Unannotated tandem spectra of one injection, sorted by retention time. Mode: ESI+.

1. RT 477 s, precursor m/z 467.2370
MAIN PEAKS (above 10% of base peak): 299.745 / 266.121 / 432.262 / 173.108 / 332.251 / 100.118 / 97.103 / 244.170 / 240.186 / 312.151 / 101.061 / 87.047 / 239.148 / 279.174 / 407.239 / 351.704 / 200.124 / 254.170 / 405.272 / 407.224 / 418.304 / 364.277 / 382.168 / 449.322 / 377.307 / 265.120 / 142.947 / 226.118 / 244.114 / 249.151 / 345.155 / 424.138 / 175.109 / 175.127 / 203.099 / 211.145

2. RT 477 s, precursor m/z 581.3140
MAIN PEAKS (above 10% of base peak): 519.308 / 367.126 / 475.227 / 403.120 / 491.806 / 541.004 / 546.102 / 209.070 / 227.109 / 244.127 / 439.329 / 223.027 / 554.319 / 358.190 / 367.107 / 381.159 / 263.147 / 423.241 / 435.321 / 467.258 / 367.070 / 563.315 / 299.167 / 490.275 / 563.297 / 461.337 / 564.276 / 207.059 / 391.172 / 483.209 / 497.342 / 561.726 / 286.148 / 470.759 / 540.348 / 563.329

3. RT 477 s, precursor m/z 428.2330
MAIN PEAKS (above 10% of base peak): 161.140 / 175.150 / 124.057 / 197.788 / 280.219 / 329.140 / 160.079 / 387.172 / 301.168 / 410.352 / 215.067 / 324.178 / 173.081 / 387.160 / 275.031 / 280.205 / 278.177 / 410.284 / 411.256 / 136.969 / 367.304 / 229.123 / 263.202 / 332.088 / 344.149 / 280.709 / 131.032 / 187.121 / 293.103 / 168.185 / 95.095 / 133.099 / 255.164 / 305.094 / 256.196 / 181.126

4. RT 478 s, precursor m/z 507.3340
MAIN PEAKS (above 10% of base peak): 280.206 / 280.217 / 335.184 / 461.351 / 397.299 / 471.263 / 240.122 / 363.144 / 261.170 / 427.013 / 489.287 / 281.212 / 207.131 / 337.195 / 420.301 / 109.106
OTHER PEAKS (below 10%): 397.239 / 153.098 / 313.776 / 383.261 / 248.086 / 363.235 / 95.089 / 304.823 / 339.099 / 120.089 / 173.090 / 350.057 / 489.337 / 137.104 / 306.080 / 491.144

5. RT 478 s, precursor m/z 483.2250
MAIN PEAKS (above 10% of base peak): 219.183 / 211.117 / 442.251 / 266.186 / 87.052 / 250.185 / 403.180 / 425.213 / 406.308 / 329.151 / 339.129 / 209.081 / 423.216 / 213.100 / 383.221 / 465.292 / 447.232 / 367.138 / 397.180 / 137.065 / 219.172 / 221.085 / 101.057 / 455.221 / 147.074 / 311.143 / 432.219 / 442.278 / 372.078 / 433.301 / 233.196 / 446.262 / 121.102 / 177.118 / 139.076 / 155.066

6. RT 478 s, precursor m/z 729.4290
MAIN PEAKS (above 10% of base peak): 460.706 / 560.797 / 200.106 / 453.137 / 412.222 / 265.110 / 147.084 / 699.278 / 366.225 / 232.124 / 348.269 / 400.800 / 694.332 / 221.142 / 418.261 / 667.381 / 645.117 / 656.197 / 687.375 / 485.350 / 609.332 / 631.309 / 433.211 / 575.629 / 691.409 / 345.153 / 411.202 / 348.293 / 397.851 / 410.221 / 601.385 / 683.740 / 719.316

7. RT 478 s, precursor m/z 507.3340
MAIN PEAKS (above 10% of base peak): 280.206 / 280.221 / 395.127 / 490.251 / 265.103 / 253.172 / 281.206 / 467.245 / 372.209 / 358.205 / 389.133 / 283.167 / 437.103 / 489.264 / 262.979 / 200.008 / 427.310 / 490.314 / 149.022 / 196.113 / 388.187 / 488.284 / 295.179 / 421.156 / 408.327 / 390.232 / 426.276 / 464.255 / 332.202 / 395.100 / 461.368 / 467.266 / 476.223 / 499.795 / 368.236 / 394.123

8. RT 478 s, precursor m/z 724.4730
MAIN PEAKS (above 10% of base peak): 633.391 / 651.355 / 634.383 / 689.470 / 605.359 / 724.467 / 479.292 / 637.752 / 231.186 / 380.696 / 590.361 / 201.116 / 449.244 / 609.451 / 245.171 / 527.297 / 89.064 / 171.107 / 177.119 / 716.500 / 433.359 / 497.235 / 629.834 / 637.927 / 402.208 / 448.315 / 143.107 / 414.159 / 689.439 / 395.220 / 660.583 / 708.297 / 431.189 / 536.621 / 609.258 / 652.249

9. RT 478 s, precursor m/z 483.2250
MAIN PEAKS (above 10% of base peak): 379.259 / 405.283 / 455.222 / 101.062 / 340.190 / 465.247 / 296.176 / 424.233 / 443.297 / 406.294 / 311.247 / 325.190 / 455.726 / 401.242 / 465.284 / 403.171 / 425.705 / 95.090 / 250.168 / 168.138 / 283.215 / 211.109 / 306.117 / 379.245 / 266.175 / 140.070 / 367.185 / 425.720 / 209.083 / 272.210 / 383.252 / 406.305 / 342.254 / 346.203 / 391.255 / 432.216

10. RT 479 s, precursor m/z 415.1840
MAIN PEAKS (above 10% of base peak): 119.086 / 120.093 / 189.016
OTHER PEAKS (below 10%): 167.107 / 91.055 / 315.116 / 242.972 / 375.208 / 173.137 / 149.028 / 398.342 / 167.100 / 227.104 / 311.205 / 150.023 / 117.070 / 339.172 / 133.068 / 397.214 / 297.081 / 355.213 / 189.089 / 158.117 / 210.189 / 234.086 / 187.121 / 243.174 / 333.137 / 337.189 / 342.182 / 105.072 / 373.246 / 121.038 / 234.046 / 327.256 / 293.113

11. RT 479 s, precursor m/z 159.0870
MAIN PEAKS (above 10% of base peak): 129.073 / 115.052 / 131.086 / 91.055 / 119.087 / 143.083 / 130.083 / 128.062 / 128.075
OTHER PEAKS (below 10%): 128.056 / 105.071 / 116.058 / 157.077 / 130.070 / 79.057 / 104.068 / 102.052 / 144.092 / 115.062 / 145.099 / 120.087 / 117.076 / 92.051 / 142.073 / 117.060 / 118.077 / 144.102 / 130.064

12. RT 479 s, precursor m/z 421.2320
MAIN PEAKS (above 10% of base peak): 211.061 / 145.103 / 403.320 / 187.154 / 365.678 / 251.140 / 333.245 / 149.034 / 222.118 / 328.264 / 381.239 / 397.182 / 195.070 / 352.210 / 151.039 / 332.253 / 187.129 / 290.143 / 239.138 / 147.117 / 343.310 / 121.097 / 128.987 / 209.167 / 218.132 / 239.112 / 288.154 / 135.019 / 339.265 / 385.312 / 133.098 / 233.007 / 275.158 / 284.905 / 380.198 / 405.252

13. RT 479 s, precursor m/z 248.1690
MAIN PEAKS (above 10% of base peak): 233.120 / 129.068 / 189.077 / 219.103 / 133.102 / 107.085 / 146.105 / 88.054 / 109.109 / 172.088 / 161.098 / 161.132 / 234.042 / 146.063 / 170.080 / 98.967 / 139.053 / 81.075 / 114.969 / 174.037 / 107.071 / 134.063 / 119.077 / 95.041 / 98.954 / 171.082 / 174.059 / 175.092 / 184.126 / 219.118 / 103.059 / 134.098 / 135.117 / 183.003 / 225.091 / 232.121

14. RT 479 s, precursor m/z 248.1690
MAIN PEAKS (above 10% of base peak): 188.118 / 175.108 / 125.086 / 205.091 / 119.088 / 189.166 / 220.113 / 121.107 / 192.079 / 111.085 / 175.148 / 129.082 / 163.156 / 147.088 / 147.124 / 231.174 / 166.981 / 221.073 / 108.999 / 167.120 / 124.989 / 131.082 / 141.071 / 175.046 / 216.106 / 111.012 / 137.991 / 170.996 / 206.117 / 165.084 / 176.114 / 178.109 / 103.047 / 163.079 / 70.976 / 109.968

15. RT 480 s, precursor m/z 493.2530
MAIN PEAKS (above 10% of base peak): 476.271 / 419.201 / 444.313 / 293.186 / 491.388 / 420.184 / 173.048 / 211.122 / 131.090 / 407.200 / 371.802 / 305.222 / 333.249 / 476.258 / 449.306 / 313.211 / 261.097 / 133.107 / 131.096 / 213.182 / 435.301 / 239.121 / 337.174 / 229.120 / 276.069 / 396.222 / 338.060 / 163.120 / 407.212 / 411.298 / 405.262 / 447.312 / 126.105 / 189.128 / 365.202 / 431.306

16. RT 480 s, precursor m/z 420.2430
MAIN PEAKS (above 10% of base peak): 201.095 / 403.238 / 402.211 / 333.257 / 267.168 / 293.190 / 315.167 / 385.230 / 399.221 / 185.136 / 403.193 / 379.181 / 221.172 / 283.171 / 317.153 / 379.158 / 137.094 / 148.088 / 129.062 / 382.135 / 191.107 / 214.096 / 245.115 / 379.121 / 333.241 / 403.279 / 215.079 / 255.207 / 123.052 / 289.141 / 321.167 / 103.042 / 204.117 / 256.145 / 345.237 / 346.167

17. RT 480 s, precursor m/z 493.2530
MAIN PEAKS (above 10% of base peak): 475.284 / 453.235 / 114.097 / 476.284 / 87.044 / 412.164 / 161.104 / 294.955 / 353.006 / 318.137 / 458.339 / 409.183 / 307.132 / 393.210 / 433.223 / 171.118 / 185.092 / 211.110 / 435.119 / 411.107 / 265.101 / 378.263 / 412.267 / 184.172 / 238.991 / 393.127 / 451.165 / 360.200 / 119.086 / 229.162 / 239.091 / 247.102 / 453.181 / 231.139 / 254.077 / 266.101

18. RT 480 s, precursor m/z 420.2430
MAIN PEAKS (above 10% of base peak): 159.126 / 123.120 / 333.235 / 420.246 / 379.147 / 215.161 / 322.112 / 359.262 / 159.116 / 246.030 / 274.168 / 403.258 / 151.131 / 187.122 / 321.159 / 324.144 / 338.277 / 166.083 / 379.272 / 375.224 / 306.225 / 403.134 / 344.188 / 237.195 / 308.077 / 338.217 / 402.268 / 275.230 / 309.320 / 360.249 / 385.256 / 388.256 / 144.998 / 306.186 / 374.215 / 406.240

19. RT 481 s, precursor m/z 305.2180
MAIN PEAKS (above 10% of base peak): 191.143 / 206.164 / 206.173 / 207.171 / 135.120 / 133.104 / 159.124 / 173.134 / 145.104 / 159.112 / 123.117 / 109.101 / 95.088 / 205.163 / 161.136 / 175.155 / 119.094 / 93.072 / 173.142 / 216.097 / 179.146 / 119.083 / 163.117 / 135.082 / 269.224 / 107.086 / 193.163 / 121.103 / 157.108 / 81.077 / 163.109 / 217.121 / 137.138 / 151.118 / 158.116 / 205.100

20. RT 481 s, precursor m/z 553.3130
MAIN PEAKS (above 10% of base peak): 504.338 / 405.256 / 233.075 / 291.184 / 535.314 / 243.114 / 420.129 / 368.799 / 162.063 / 507.291 / 97.027 / 475.176 / 548.186 / 217.127 / 121.108 / 211.119 / 378.957 / 512.282 / 520.298 / 135.053 / 393.211 / 396.021 / 427.258 / 419.199 / 271.173 / 494.318 / 507.270 / 521.222 / 539.597 / 151.142 / 267.152 / 360.213 / 495.247 / 511.313 / 233.056 / 279.130

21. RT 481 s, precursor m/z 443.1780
MAIN PEAKS (above 10% of base peak): 317.103 / 169.081 / 203.115 / 317.126 / 347.158 / 165.162 / 247.109 / 315.078 / 317.089 / 403.225 / 231.100 / 248.184 / 377.743 / 109.104 / 246.963 / 368.110 / 177.055 / 195.120 / 203.142 / 210.103 / 383.210 / 265.144 / 403.205 / 331.229 / 380.287 / 147.069 / 313.784 / 139.109 / 247.098 / 175.152 / 257.129 / 375.020 / 81.067 / 403.259 / 385.164 / 276.128

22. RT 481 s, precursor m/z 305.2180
MAIN PEAKS (above 10% of base peak): 191.143 / 206.168 / 107.085 / 159.120 / 187.150 / 189.170 / 161.131 / 207.167 / 205.159 / 119.084 / 173.138 / 177.125 / 192.150 / 173.128 / 145.102 / 201.171 / 150.106 / 147.123 / 159.114 / 93.070 / 121.101 / 99.084 / 135.120 / 147.114 / 179.146 / 105.075 / 111.084 / 149.135
OTHER PEAKS (below 10%): 133.103 / 95.090 / 175.108 / 175.154 / 185.134 / 141.065 / 157.110 / 119.092

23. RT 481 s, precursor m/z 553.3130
MAIN PEAKS (above 10% of base peak): 493.291 / 517.291 / 395.737 / 113.059 / 469.163 / 442.794 / 102.060 / 497.275 / 510.218 / 201.088 / 507.314 / 536.297 / 337.226 / 405.127 / 233.203 / 235.080 / 317.169 / 320.118 / 353.297 / 509.380 / 112.116 / 238.211 / 288.210 / 474.187 / 536.318 / 305.111 / 534.264 / 197.083 / 504.348 / 366.705 / 333.206 / 367.205 / 177.115 / 237.124 / 269.112 / 338.120

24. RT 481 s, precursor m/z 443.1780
MAIN PEAKS (above 10% of base peak): 317.110 / 317.097 / 95.086 / 145.108 / 425.313 / 107.088 / 189.033 / 357.161 / 315.125 / 425.282 / 384.217 / 146.109 / 234.148 / 247.088 / 403.219 / 189.022 / 123.117 / 165.160 / 271.108 / 239.189 / 338.277 / 241.194 / 420.774 / 137.138 / 363.062 / 231.149 / 315.084 / 248.103 / 249.222 / 167.071 / 318.102 / 327.148 / 317.119 / 211.081 / 295.215 / 81.074

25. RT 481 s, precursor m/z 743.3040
MAIN PEAKS (above 10% of base peak): 743.309
OTHER PEAKS (below 10%): 500.786 / 639.266 / 559.369 / 399.161 / 553.234 / 467.205 / 461.151 / 445.064 / 503.252 / 411.205 / 592.742 / 385.151 / 696.833 / 221.939 / 342.216 / 548.412 / 130.041 / 412.744 / 695.005 / 631.890 / 366.167 / 673.321 / 707.336 / 650.384 / 657.301 / 259.101 / 248.177 / 337.077 / 418.155 / 513.970 / 686.447 / 696.296 / 725.911 / 140.069 / 281.182

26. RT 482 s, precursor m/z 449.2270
MAIN PEAKS (above 10% of base peak): 431.246 / 180.082 / 259.214 / 253.136 / 409.225 / 339.245 / 371.311 / 237.098 / 405.270 / 413.211 / 239.282 / 432.251 / 123.066 / 210.168 / 408.246 / 279.158 / 238.103 / 265.112 / 266.243 / 371.268 / 197.133 / 344.915 / 285.152 / 317.158 / 389.234 / 403.195 / 432.364 / 210.078 / 232.098 / 239.116 / 244.178 / 108.073 / 156.048 / 185.104 / 255.146 / 276.200

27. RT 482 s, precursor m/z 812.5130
MAIN PEAKS (above 10% of base peak): 399.198 / 777.521 / 441.273 / 778.510 / 263.168 / 219.133 / 220.123 / 400.203 / 436.113 / 177.114 / 401.148 / 437.196 / 89.061 / 399.221 / 777.496 / 345.213 / 470.311 / 476.185 / 133.094 / 794.063 / 722.451 / 131.073 / 328.163 / 709.109 / 570.359 / 795.679 / 187.121 / 412.201 / 253.159 / 492.330 / 735.470 / 365.973 / 390.122 / 527.322 / 219.112 / 245.152

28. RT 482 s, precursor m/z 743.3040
MAIN PEAKS (above 10% of base peak): 743.312
OTHER PEAKS (below 10%): 411.194 / 537.195 / 707.402 / 720.820 / 411.211 / 734.469 / 391.161 / 268.148 / 433.197 / 735.348 / 562.618 / 445.205 / 515.276 / 484.311 / 721.863 / 613.285 / 722.003 / 660.841 / 473.805 / 499.246 / 735.443 / 282.166 / 339.171 / 655.412 / 658.296 / 682.395 / 687.379 / 702.966 / 728.344 / 726.441 / 140.072 / 541.352 / 699.297 / 708.404 / 727.385

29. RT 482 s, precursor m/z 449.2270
MAIN PEAKS (above 10% of base peak): 187.148 / 369.127 / 363.169 / 409.234 / 391.247 / 393.240 / 241.186 / 417.200 / 238.118 / 431.243 / 238.100 / 280.131 / 181.081 / 235.164 / 342.208 / 362.298 / 344.075 / 307.141 / 432.260 / 282.138 / 349.159 / 371.237 / 405.166 / 405.264 / 367.303 / 388.854 / 431.137 / 159.126 / 271.189 / 363.179 / 245.233 / 247.129 / 251.069 / 277.127 / 290.109 / 348.156

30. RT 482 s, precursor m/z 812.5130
MAIN PEAKS (above 10% of base peak): 812.521 / 777.499 / 177.119 / 796.365 / 721.458 / 400.207 / 175.100 / 721.429 / 399.180 / 133.097 / 275.206 / 437.188 / 219.133 / 707.441 / 221.146 / 399.212 / 249.161 / 331.209 / 451.035 / 569.331 / 778.521 / 439.386 / 462.194 / 768.165 / 368.204 / 709.190 / 443.332 / 472.158 / 614.649 / 678.833 / 686.869 / 438.772 / 610.208 / 147.064 / 770.349 / 603.215

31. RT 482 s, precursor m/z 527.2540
MAIN PEAKS (above 10% of base peak): 431.300 / 143.117 / 475.028 / 499.229 / 211.111 / 464.286 / 492.324 / 469.227 / 288.106 / 356.240 / 492.306 / 467.280 / 365.291 / 266.216 / 347.156 / 415.279 / 428.332 / 325.232 / 57.073 / 129.021 / 241.008 / 145.104 / 470.166 / 288.127 / 482.284 / 487.339 / 236.148 / 395.187 / 229.087 / 254.194 / 86.095 / 414.348 / 427.317 / 435.229 / 510.319 / 455.280

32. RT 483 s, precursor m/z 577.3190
MAIN PEAKS (above 10% of base peak): 423.694 / 559.331 / 322.143 / 141.050 / 507.456 / 554.806 / 469.671 / 559.276 / 537.245 / 565.941 / 365.165 / 69.033 / 363.144 / 481.334 / 505.995 / 488.279 / 380.343 / 263.106 / 319.164 / 530.345 / 309.089 / 459.136 / 568.924 / 62.060 / 89.061 / 254.061 / 440.125 / 134.087 / 380.185 / 475.240 / 560.322 / 258.006 / 314.129 / 363.172 / 565.286 / 239.143

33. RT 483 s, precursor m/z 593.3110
MAIN PEAKS (above 10% of base peak): 593.308 / 575.335 / 401.218 / 366.194 / 511.334 / 89.063 / 582.178 / 446.271 / 491.152 / 517.000 / 286.162 / 375.177 / 575.286 / 295.184 / 537.773 / 207.121 / 489.146 / 488.262 / 533.248 / 571.278 / 191.190 / 464.279 / 318.244 / 493.216 / 547.298 / 283.141 / 290.754 / 367.215 / 295.106 / 489.121 / 536.350 / 155.108 / 523.384 / 548.206 / 381.181

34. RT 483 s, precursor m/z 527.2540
MAIN PEAKS (above 10% of base peak): 245.083 / 333.216 / 406.135 / 447.295 / 185.130 / 278.058 / 509.286 / 469.272 / 520.961 / 481.261 / 486.200 / 111.046 / 419.152 / 474.260 / 309.141 / 329.206 / 221.084 / 289.090 / 149.035 / 177.118 / 223.100 / 301.078 / 217.173 / 488.210 / 133.076 / 261.116 / 481.309 / 510.349 / 155.093 / 451.363 / 484.399 / 509.336 / 510.391 / 158.106 / 233.122 / 287.143

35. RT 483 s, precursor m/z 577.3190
MAIN PEAKS (above 10% of base peak): 577.327
OTHER PEAKS (below 10%): 403.203 / 443.182 / 575.146 / 542.176 / 559.393 / 382.655 / 364.116 / 523.295 / 354.209 / 523.835 / 531.202 / 542.232 / 208.102 / 400.019 / 431.234 / 432.293 / 520.211 / 191.108 / 192.114 / 283.153 / 335.987 / 395.147 / 397.170 / 537.208 / 321.154 / 322.184 / 282.210 / 299.087 / 397.293 / 456.308 / 538.072 / 148.041 / 165.058 / 339.138 / 370.147

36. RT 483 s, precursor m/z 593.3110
MAIN PEAKS (above 10% of base peak): 490.144 / 111.086 / 489.145 / 420.326 / 550.223 / 123.082 / 375.164 / 133.092 / 558.308 / 265.101 / 575.240 / 552.287 / 139.075 / 231.175 / 391.280 / 100.117 / 371.159 / 425.663 / 271.109 / 233.084 / 187.096 / 305.156 / 431.102 / 553.400 / 333.205 / 479.810 / 514.411 / 422.213 / 463.269 / 563.339 / 215.091 / 454.137 / 552.233 / 275.198 / 337.131 / 418.303

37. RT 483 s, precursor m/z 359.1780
MAIN PEAKS (above 10% of base peak): 139.001 / 129.020 / 157.013 / 139.011 / 111.006
OTHER PEAKS (below 10%): 111.014 / 185.082 / 157.023 / 106.072 / 130.024 / 68.996 / 121.102 / 55.055 / 185.092 / 175.033

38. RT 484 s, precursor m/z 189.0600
MAIN PEAKS (above 10% of base peak): 128.061 / 128.069 / 171.078 / 129.067
OTHER PEAKS (below 10%): 129.073 / 143.094 / 143.086 / 144.089 / 130.076 / 156.060 / 115.057 / 163.054 / 171.089 / 127.057 / 115.049 / 127.063 / 143.080 / 142.079 / 133.102 / 131.083 / 172.084 / 141.070 / 102.958 / 132.086 / 124.990 / 145.068 / 79.058

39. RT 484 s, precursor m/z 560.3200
MAIN PEAKS (above 10% of base peak): 560.327 / 103.037 / 291.190 / 235.133 / 147.077 / 131.074 / 367.270 / 132.076 / 131.068 / 292.177 / 387.228 / 533.265 / 133.090 / 175.100 / 543.298 / 235.145 / 205.125 / 273.183 / 273.203 / 247.173 / 433.239 / 175.094 / 385.210 / 411.279 / 508.350 / 131.059 / 179.105 / 291.201 / 444.298 / 489.212 / 377.107 / 424.227 / 314.206 / 469.153 / 125.047 / 166.089

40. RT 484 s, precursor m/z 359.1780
MAIN PEAKS (above 10% of base peak): 139.002 / 129.018 / 139.008 / 111.007 / 157.010 / 111.014
OTHER PEAKS (below 10%): 157.019 / 130.021 / 68.998 / 140.006 / 185.080 / 121.073 / 132.106 / 211.062 / 173.095 / 180.145 / 255.231 / 107.096 / 295.708

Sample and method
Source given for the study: cover crops
Preparation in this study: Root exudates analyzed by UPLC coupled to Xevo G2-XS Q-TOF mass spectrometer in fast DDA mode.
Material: root exudate
Dataset: CoverCrop RootExudates LCMS/MS DDA
Keywords: cover crops
Accession: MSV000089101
